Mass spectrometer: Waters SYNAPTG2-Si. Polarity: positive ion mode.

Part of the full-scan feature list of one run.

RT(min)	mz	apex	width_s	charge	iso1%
6.04	91.053	1.9e3	6	-	-
6.04	232.080	1.7e3	5	-	-
6.04	375.481	1.3e3	7	-	-
6.05	395.185	4.6e3	5	1	12
6.05	123.078	2.6e3	9	-	-
6.05	250.100	1.2e3	7	-	-
6.07	282.121	1.2e4	5	1	16
6.07	457.204	9.0e3	5	1	21
6.07	267.267	6.9e3	9	-	-
6.07	267.316	4.2e3	6	-	-
6.07	238.101	3.4e3	7	1	21
6.07	139.123	3.1e3	5	-	-
6.07	267.465	2.2e3	7	-	-
6.07	150.077	1.5e3	4	-	-
6.07	381.169	1.2e3	14	2	51
6.09	220.591	3.4e3	5	2	24
6.11	146.059	6.8e3	4	-	-
6.11	324.060	2.5e3	4	-	-
6.11	241.086	1.2e3	5	-	-
6.12	391.144	9.4e3	5	1	16
6.12	348.094	6.5e3	5	2	51
6.12	347.595	3.2e3	5	-	-
6.12	170.994	1.3e3	4	-	-
6.14	230.122	8.6e3	4	1	9
6.14	176.096	6.1e3	4	2	20
6.14	212.111	5.3e3	4	-	-
6.14	138.127	4.3e3	4	-	-
6.14	346.964	2.8e3	8	2	38
6.14	265.113	2.5e3	6	-	-
6.14	347.214	2.2e3	6	-	-
6.14	438.205	1.2e3	3	-	-
6.16	273.061	5.0e3	5	-	-
6.16	370.668	3.3e3	16	-	-
6.16	333.819	2.7e3	4	3	53
6.16	158.095	1.5e3	4	-	-
6.16	292.120	1.3e3	7	-	-
6.17	485.360	9.6e3	4	1	24
6.17	289.035	9.6e3	5	-	-
6.17	327.071	9.3e3	5	2	36
6.17	243.184	6.4e3	4	2	24
